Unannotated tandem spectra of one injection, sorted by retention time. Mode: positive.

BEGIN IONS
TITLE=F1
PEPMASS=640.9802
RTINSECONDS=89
302.9801 100
208.9653 94
602.0189 88
308.8695 85
622.0220 79
206.9618 74
499.7447 74
333.9537 71
295.0216 68
228.9141 65
466.8272 62
620.7209 59
621.8669 59
332.9454 56
499.1801 56
618.7549 53
637.9677 53
456.9978 50
END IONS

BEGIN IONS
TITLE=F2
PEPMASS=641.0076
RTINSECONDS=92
641.0078 100
602.0129 87
325.1261 78
570.0386 72
598.6960 70
270.0037 59
539.9666 54
583.0262 54
360.3193 52
405.1156 44
552.8214 44
191.9607 43
510.0605 41
523.1379 41
521.9815 39
252.9299 35
288.9288 35
356.8408 30
END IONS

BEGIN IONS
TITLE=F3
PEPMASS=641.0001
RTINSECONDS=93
641.0067 100
602.0141 42
472.9548 24
416.9854 23
494.8680 23
270.9808 21
331.9510 20
420.8465 18
263.9565 17
544.6561 17
566.3264 17
592.2310 15
584.0168 14
611.8270 14
489.1891 13
601.9575 12
166.0441 12
203.9661 12
END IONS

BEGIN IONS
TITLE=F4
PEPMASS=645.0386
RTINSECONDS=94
641.4944 100
309.6992 66
386.3563 66
493.9687 57
502.7397 50
538.7228 45
286.0522 43
259.0338 41
509.6665 41
439.1763 38
301.0317 32
581.0679 30
601.9795 30
END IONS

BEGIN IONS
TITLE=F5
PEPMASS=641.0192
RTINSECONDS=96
515.8089 100
602.0256 95
502.0057 85
170.9651 67
267.9718 64
582.0365 64
585.8140 64
603.0359 64
528.7185 59
637.0328 59
562.0105 56
564.9647 51
416.8162 46
230.9677 44
END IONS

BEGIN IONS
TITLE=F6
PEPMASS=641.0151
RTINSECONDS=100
582.0170 100
536.7833 74
601.9951 71
455.9926 49
553.6990 48
309.9427 46
593.6997 46
552.8076 44
289.0028 41
547.7227 41
553.8881 41
246.9198 39
259.0286 39
509.7049 36
581.5805 36
193.9715 34
249.9236 34
335.1576 33
END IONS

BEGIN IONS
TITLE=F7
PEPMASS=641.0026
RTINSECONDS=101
640.9994 100
413.8021 66
602.0179 57
200.7781 47
544.2895 47
265.9487 42
331.2234 42
378.8583 42
582.0195 42
618.5587 39
499.9999 38
337.1980 36
519.7828 36
290.0109 34
474.7648 33
518.0165 32
559.1714 30
521.9926 29
END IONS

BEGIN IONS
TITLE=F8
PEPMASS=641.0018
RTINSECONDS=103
641.0033 100
518.0017 26
596.6900 25
132.9845 22
356.9129 22
602.0255 22
326.8759 21
174.8802 18
588.9752 18
182.9735 18
269.9380 18
601.9799 17
200.0001 15
254.9044 15
415.9935 15
634.5417 15
348.7578 15
603.0168 15
END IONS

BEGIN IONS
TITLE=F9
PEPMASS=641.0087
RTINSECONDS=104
602.0226 100
641.0065 88
425.9998 25
273.1376 23
538.9570 23
372.0151 21
639.1181 21
392.8385 19
624.0122 19
538.0028 18
225.9453 17
271.9425 17
439.9752 17
520.9539 16
334.9484 15
351.9657 15
453.9864 15
417.9574 15
END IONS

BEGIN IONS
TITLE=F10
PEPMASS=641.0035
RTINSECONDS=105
641.0091 100
227.9672 26
351.9473 23
582.0064 22
352.0237 21
556.7864 21
577.9846 20
487.8483 19
485.8565 18
376.8549 17
274.9315 15
580.2959 15
633.7082 15
549.6896 15
455.9915 14
491.9447 13
388.7308 13
507.7305 13
END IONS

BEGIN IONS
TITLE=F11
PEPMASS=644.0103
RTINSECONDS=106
644.0106 100
641.0040 10
602.0259 5
603.0298 4
520.0002 4
360.8846 3
588.6938 3
331.9583 3
336.9450 3
593.9557 3
338.0099 3
252.9257 3
277.9570 3
634.9395 3
169.0549 3
247.9953 3
498.8506 2
530.8322 2
END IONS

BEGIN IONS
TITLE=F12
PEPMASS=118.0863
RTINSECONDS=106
118.0875 100
96.9954 5
END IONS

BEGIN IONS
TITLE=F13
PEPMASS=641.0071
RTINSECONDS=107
640.9983 100
238.8944 49
458.4911 47
563.0239 47
597.9715 47
602.0283 40
618.7329 33
301.1441 32
393.9351 32
560.4655 29
576.7531 28
606.9048 28
543.5076 27
239.0262 25
307.9449 25
464.2130 25
598.5408 25
254.9216 23
END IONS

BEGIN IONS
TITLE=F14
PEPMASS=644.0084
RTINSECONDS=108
644.0114 100
640.9965 15
562.0048 6
602.0195 6
128.9276 4
359.9594 4
641.5037 3
411.8857 3
390.8958 3
330.9512 3
382.0467 3
377.9704 3
608.3670 3
270.9824 2
291.9680 2
367.9125 2
423.2364 2
533.1281 2
END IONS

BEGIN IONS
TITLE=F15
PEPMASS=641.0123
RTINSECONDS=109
602.0223 100
419.2087 56
607.7556 49
576.7932 42
111.0377 39
185.9354 39
613.0141 39
285.9486 38
286.8723 37
569.1642 37
506.8064 35
603.0349 35
358.8405 34
431.9867 34
486.9622 34
618.1460 32
371.9718 30
412.9582 30
END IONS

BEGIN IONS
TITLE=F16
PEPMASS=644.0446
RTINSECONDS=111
602.0301 100
640.9930 44
413.9919 36
352.9866 30
393.9703 29
622.0607 29
407.0312 28
581.9995 28
346.9262 27
488.8413 27
299.9418 26
537.2032 26
358.0129 25
583.0083 24
642.0007 24
395.9669 23
474.2759 23
592.9518 21
END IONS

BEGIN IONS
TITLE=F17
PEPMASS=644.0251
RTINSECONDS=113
640.9981 100
602.0357 59
642.0279 47
371.8836 38
487.1812 36
529.8336 36
553.1027 36
297.0302 35
590.8669 35
368.3169 33
398.9867 33
264.9260 32
621.9490 31
642.5099 29
393.9676 28
243.9399 27
371.9825 27
290.9872 24
END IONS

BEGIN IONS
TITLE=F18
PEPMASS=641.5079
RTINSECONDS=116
602.0168 100
577.2653 67
417.0009 56
603.0396 54
641.5108 49
619.9120 46
447.0908 43
512.7896 43
249.9562 41
270.9453 41
546.5162 39
135.0286 38
601.8123 36
232.9271 34
320.9987 34
353.9615 31
512.9904 29
370.8310 28
END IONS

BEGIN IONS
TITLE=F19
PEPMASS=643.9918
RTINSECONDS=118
641.0059 100
602.0173 87
640.2249 54
123.9395 52
300.8288 46
513.0986 46
603.0229 42
346.9479 39
375.9691 38
311.9385 36
504.8924 35
502.9919 30
490.7996 29
193.9134 28
437.1927 28
531.9280 28
541.9450 28
502.7735 26
END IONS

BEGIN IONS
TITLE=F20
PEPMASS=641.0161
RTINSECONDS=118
641.0067 100
602.0184 99
603.0197 35
308.7289 25
481.9918 24
310.9584 22
414.9559 20
438.9471 20
479.9897 20
610.7047 20
601.9489 19
518.0009 18
399.8246 18
610.1061 18
365.1544 17
393.9604 17
562.0139 17
622.8904 16
END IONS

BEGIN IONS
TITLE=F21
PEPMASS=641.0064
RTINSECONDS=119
602.0243 100
641.0031 92
597.0665 44
564.1281 29
439.1346 27
542.7188 25
562.0275 25
243.9449 24
269.9432 24
326.9518 24
334.7868 24
505.8615 24
562.9374 24
601.9692 24
231.9034 23
240.9290 23
417.9084 23
265.9602 22
END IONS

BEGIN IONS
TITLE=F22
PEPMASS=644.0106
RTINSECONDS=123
644.0099 100
641.5001 16
602.0261 15
539.9979 11
641.0195 9
641.4557 8
267.9498 7
617.9521 7
517.9929 7
287.9525 6
478.0019 6
241.9535 5
360.2170 5
429.7973 5
464.7050 5
621.1391 5
520.0098 5
580.7658 5
END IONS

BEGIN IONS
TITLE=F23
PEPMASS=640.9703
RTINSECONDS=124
602.0238 100
396.9628 24
370.0974 21
438.8833 21
505.9525 18
434.3469 17
582.8694 17
363.0206 16
603.0256 16
274.9339 15
517.9968 15
397.9759 14
582.0070 14
504.7660 14
637.9623 13
442.7545 12
456.9726 12
595.9482 12
END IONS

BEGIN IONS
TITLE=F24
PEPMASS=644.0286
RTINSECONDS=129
641.0062 100
641.6932 41
290.9416 38
219.0999 31
602.0137 30
417.9914 29
348.1899 29
582.0163 27
641.5263 27
413.9880 25
317.9984 24
508.2532 24
641.4863 24
568.9330 23
225.9577 22
422.7604 22
258.9172 21
365.1362 21
END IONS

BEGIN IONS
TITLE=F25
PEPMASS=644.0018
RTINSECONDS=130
641.0072 100
602.0256 68
391.6973 26
641.2503 24
519.9898 21
465.1436 20
552.7682 20
499.9914 19
631.4966 19
134.0511 18
260.1600 18
563.6713 18
345.0118 18
573.1243 18
598.1654 17
312.9206 16
316.9351 15
539.1171 15
END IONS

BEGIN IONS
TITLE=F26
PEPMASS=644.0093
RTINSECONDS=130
644.0118 100
641.0053 27
602.0188 11
317.9911 5
455.9801 5
216.9336 4
415.9695 4
84.0890 4
324.2282 4
334.9351 4
501.5425 4
556.7744 4
636.2983 4
396.9654 4
572.4385 4
395.0016 4
575.7335 4
397.0408 3
END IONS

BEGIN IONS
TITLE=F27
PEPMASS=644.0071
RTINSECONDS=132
644.0167 100
640.9916 13
602.0139 11
308.0045 7
514.7142 7
347.6837 6
409.9635 6
396.7420 6
276.8277 6
594.0609 6
516.1729 5
640.6893 5
577.9706 5
641.4891 5
256.9572 5
604.8573 5
388.2457 5
468.8202 5
END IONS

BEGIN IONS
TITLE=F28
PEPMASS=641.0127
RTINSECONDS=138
641.0033 100
602.0331 62
562.0064 47
290.9253 33
541.0428 27
622.8080 26
309.9849 25
395.9604 22
563.9460 22
249.8984 22
339.2068 22
373.9643 22
624.1472 22
366.8905 21
385.9136 21
315.1868 20
373.1839 19
597.9219 19
END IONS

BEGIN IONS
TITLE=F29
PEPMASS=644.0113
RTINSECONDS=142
644.0107 100
640.9952 16
602.0281 15
642.0016 9
191.9591 8
471.1147 7
442.9287 7
579.8193 7
507.7685 7
290.1985 6
526.9994 6
289.9449 6
455.9938 6
566.7834 6
610.3638 6
617.9752 5
637.9803 5
332.9904 5
END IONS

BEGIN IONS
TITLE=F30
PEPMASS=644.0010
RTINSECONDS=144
644.0091 100
602.0195 15
640.8728 15
640.9941 14
641.5022 9
311.0012 8
641.0323 8
450.8559 8
562.0074 8
195.0659 7
339.2466 7
402.9114 7
482.8020 7
141.0920 7
125.9925 7
539.9937 7
90.9750 6
187.0149 6
END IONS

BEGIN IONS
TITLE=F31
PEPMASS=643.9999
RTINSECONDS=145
641.0149 100
162.9194 51
500.7004 51
574.2211 51
481.9203 43
320.9046 42
541.9971 42
641.0684 42
117.0713 39
291.9484 39
206.9658 37
252.0428 37
251.0945 35
518.0129 35
640.9731 35
331.9496 33
583.0209 33
642.0167 33
END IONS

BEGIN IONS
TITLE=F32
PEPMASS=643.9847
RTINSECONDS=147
640.9899 100
641.5068 72
602.0204 63
590.0704 31
438.7902 27
622.0314 25
191.0514 24
641.9996 24
246.9225 24
528.1671 21
352.9413 20
446.9393 20
518.0040 20
601.0147 20
528.2472 19
603.0254 19
489.2114 18
538.0166 18
END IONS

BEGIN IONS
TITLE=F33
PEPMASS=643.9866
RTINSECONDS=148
602.0271 100
641.4991 48
641.0136 38
212.9143 28
603.0262 28
326.8459 27
538.0109 27
326.9511 26
354.7384 26
521.9990 26
492.8967 24
533.3140 24
632.9176 24
228.9144 23
447.0047 23
213.0404 23
367.2717 22
530.9014 21
END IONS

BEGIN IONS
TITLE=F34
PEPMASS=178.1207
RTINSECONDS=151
178.1242 100
119.0490 41
132.0986 10
131.0854 10
114.9690 8
81.0711 7
120.0502 7
101.0219 6
END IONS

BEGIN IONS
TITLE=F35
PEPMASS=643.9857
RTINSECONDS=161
641.0082 100
499.9868 38
570.7534 36
641.2780 34
605.0250 30
518.0132 26
195.0449 25
310.8199 25
396.2835 25
421.9631 25
516.2723 25
566.7148 25
582.0231 25
269.9297 24
345.0720 23
448.8769 23
602.0305 22
641.9642 22
END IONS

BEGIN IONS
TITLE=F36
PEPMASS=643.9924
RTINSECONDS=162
641.0061 100
602.0231 81
507.9187 44
249.0513 43
465.5496 37
315.0176 36
457.9864 36
240.9711 35
204.9705 33
297.1092 33
311.0035 31
324.9052 31
352.9063 29
394.9820 27
480.7789 27
606.8831 27
309.9654 26
311.9461 26
END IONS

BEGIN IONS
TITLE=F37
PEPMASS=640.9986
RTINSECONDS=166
641.0023 100
542.0223 57
140.0580 54
582.0228 47
341.7959 42
183.1196 31
477.9627 31
246.9218 30
294.0153 30
368.7553 28
622.0352 28
623.0359 28
602.0218 27
300.9339 26
623.5463 26
340.9292 23
474.8513 23
620.9617 22
END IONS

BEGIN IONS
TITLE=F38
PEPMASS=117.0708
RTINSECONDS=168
117.0704 100
115.0551 47
94.9448 25
END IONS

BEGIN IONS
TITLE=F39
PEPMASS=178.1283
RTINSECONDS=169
119.0480 100
118.0897 47
136.9328 45
172.0207 34
145.0638 30
116.9747 26
134.9586 26
114.9715 25
172.9476 25
149.0096 22
150.0095 20
END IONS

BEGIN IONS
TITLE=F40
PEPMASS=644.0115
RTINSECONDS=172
644.0108 100
602.0164 28
641.0068 26
641.5134 20
545.5870 7
337.3713 6
546.9922 6
204.9619 6
601.0665 6
393.9583 6
151.0054 6
575.8303 6
498.0023 6
188.9367 5
243.1262 5
298.9713 5
333.0197 5
224.9452 5
END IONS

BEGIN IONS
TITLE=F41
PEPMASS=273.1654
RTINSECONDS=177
273.1680 100
135.1469 12
251.0917 11
206.9958 7
255.2453 7
245.0258 7
115.0371 6
256.9266 6
262.9823 5
251.0480 4
END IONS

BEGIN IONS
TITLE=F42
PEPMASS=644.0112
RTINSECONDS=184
644.0121 100
641.3513 14
641.5143 14
642.2935 9
642.0135 7
603.0279 7
281.0738 7
641.0079 7
414.1115 7
145.0148 6
292.9872 5
639.9099 5
319.9558 5
441.0300 5
529.9965 5
497.1020 5
596.9684 5
361.9638 4
END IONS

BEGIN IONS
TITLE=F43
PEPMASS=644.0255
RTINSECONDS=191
602.0240 100
641.0230 94
393.9662 42
339.7101 35
641.2571 31
342.2547 31
504.8239 31
553.0372 28
479.0088 27
200.9895 24
365.9829 24
623.5748 24
533.9634 23
553.7545 23
229.0311 22
115.9599 21
271.0021 21
540.0080 21
END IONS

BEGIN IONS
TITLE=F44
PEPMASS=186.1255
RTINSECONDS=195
163.1149 100
145.1060 39
181.1270 22
107.0511 17
186.1268 14
164.1189 13
94.0121 11
165.1078 11
143.9692 8
170.9661 8
161.0979 8
89.0420 7
128.9487 7
147.0809 7
121.0716 6
75.0259 6
86.0642 6
129.0720 5
END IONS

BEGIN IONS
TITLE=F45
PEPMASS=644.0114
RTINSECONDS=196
644.0089 100
641.3295 26
641.0117 19
154.9829 15
229.9273 15
308.8922 12
443.4214 12
577.9760 11
618.9999 11
538.0275 11
185.9470 10
512.1000 10
243.0594 10
446.4894 10
140.0627 9
198.9588 9
285.0036 9
305.0334 9
END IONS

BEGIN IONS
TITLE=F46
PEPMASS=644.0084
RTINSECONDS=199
644.0148 100
641.0006 22
639.9882 13
452.8687 13
195.0846 11
637.9769 10
296.8108 10
602.0258 9
229.9130 9
321.2128 9
622.0268 9
222.9807 8
167.0950 8
394.9864 8
446.1081 8
526.9225 8
231.0874 7
357.1930 7
END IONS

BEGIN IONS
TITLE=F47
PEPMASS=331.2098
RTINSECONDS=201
331.2100 100
329.1915 14
318.1983 3
227.1241 2
210.9457 2
283.0555 2
85.0982 2
207.1347 2
265.0866 2
200.9692 2
149.0974 2
155.0695 2
239.0812 2
289.2052 2
307.2129 2
307.1765 2
END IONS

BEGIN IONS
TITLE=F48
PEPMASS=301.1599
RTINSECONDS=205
301.1620 100
245.1082 12
268.9590 12
217.9583 11
235.1790 10
283.1754 10
138.9779 10
291.0788 10
235.9689 9
299.1224 9
199.0372 8
208.1675 8
291.9431 8
104.0687 7
148.9362 7
133.0861 7
141.0231 7
169.0465 7
END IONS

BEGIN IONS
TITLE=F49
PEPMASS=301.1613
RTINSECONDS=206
284.9572 100
219.0667 95
230.9734 86
224.1040 84
193.0202 81
102.9692 70
255.1626 70
263.1467 70
273.2760 70
283.0671 68
299.2092 68
189.9002 65
261.8961 65
263.2391 65
283.2027 65
131.0851 62
204.9431 62
182.9384 59
END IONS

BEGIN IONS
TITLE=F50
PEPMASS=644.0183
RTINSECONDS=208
644.0089 100
602.0196 11
641.0128 10
483.8057 8
480.9168 7
585.9857 7
558.7751 6
473.0458 6
491.9366 6
628.1708 6
627.6566 6
642.0072 6
165.9632 5
373.0017 5
164.9844 5
541.7227 5
171.1138 5
235.0052 5
END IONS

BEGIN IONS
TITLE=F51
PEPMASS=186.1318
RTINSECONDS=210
163.1153 100
181.1288 42
145.1021 31
79.0222 17
93.0378 15
127.0965 15
149.1356 14
146.1081 12
154.9605 12
182.1222 12
186.1284 10
84.9590 9
143.0728 9
75.0290 9
77.0028 9
165.1120 7
150.9723 7
166.9907 6
END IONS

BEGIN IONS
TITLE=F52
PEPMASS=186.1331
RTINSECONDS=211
163.1160 100
127.0945 21
181.1261 21
145.1042 16
181.9563 8
79.0217 8
135.0841 7
182.1300 6
157.0374 6
181.0979 4
END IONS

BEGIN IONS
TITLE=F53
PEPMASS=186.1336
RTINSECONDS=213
163.1133 100
145.1039 48
181.1297 26
127.0942 20
186.1326 19
77.9767 12
143.9964 10
166.0641 10
129.0890 9
134.9401 9
133.0429 8
78.0297 7
147.0842 7
113.9633 7
181.9484 6
79.0197 6
119.9514 6
97.1015 5
END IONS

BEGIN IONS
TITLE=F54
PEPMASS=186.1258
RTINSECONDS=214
163.1157 100
127.0930 29
181.1300 23
145.1023 16
93.0360 10
179.9842 10
164.1171 10
186.1263 8
167.1058 7
143.0793 7
141.9804 6
163.9410 6
128.0874 6
181.9480 5
84.9603 5
100.9320 5
142.0342 5
101.0423 4
END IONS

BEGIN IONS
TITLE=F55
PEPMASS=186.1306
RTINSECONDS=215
163.1159 100
145.1053 23
186.1310 22
181.1239 13
127.0921 10
75.0265 7
149.0155 7
163.9451 7
128.9431 6
77.0048 5
79.0204 5
167.1128 5
169.1069 5
175.0686 5
181.0092 4
181.9505 4
84.9617 4
129.0229 4
END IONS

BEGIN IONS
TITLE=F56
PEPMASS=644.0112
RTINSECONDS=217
644.0145 100
602.0267 13
554.9894 12
300.8896 10
455.9278 10
349.9395 9
595.0521 9
173.1291 8
563.0607 8
129.0683 8
247.0949 8
548.9874 8
580.9785 8
185.9535 7
561.5515 7
397.3018 7
464.7051 7
462.1924 7
END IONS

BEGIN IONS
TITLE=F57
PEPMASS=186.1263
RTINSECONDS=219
163.1163 100
145.1059 43
186.1292 19
181.1169 15
127.0970 12
107.0520 11
181.0123 6
80.0210 6
171.0975 5
163.9375 5
182.1199 5
121.0672 4
166.1264 4
98.9747 4
END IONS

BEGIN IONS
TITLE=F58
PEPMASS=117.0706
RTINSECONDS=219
117.0685 100
74.9307 12
END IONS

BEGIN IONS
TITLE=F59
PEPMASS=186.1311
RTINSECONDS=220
163.1145 100
186.1322 27
145.1042 26
181.1283 17
75.0261 9
135.0875 5
79.0196 5
166.9642 5
END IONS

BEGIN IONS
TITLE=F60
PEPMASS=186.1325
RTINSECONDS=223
163.1142 100
145.1021 24
127.0917 23
181.1245 18
186.1289 10
166.9859 6
153.0892 6
158.9265 6
163.9377 6
181.9512 5
146.1074 5
119.9747 4
182.1227 4
116.9736 4
117.0748 4
164.1061 4
END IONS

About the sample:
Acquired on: maXis
Study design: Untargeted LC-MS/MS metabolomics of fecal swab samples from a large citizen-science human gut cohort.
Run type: blank
Title: AmericanGut3K dataset
Repository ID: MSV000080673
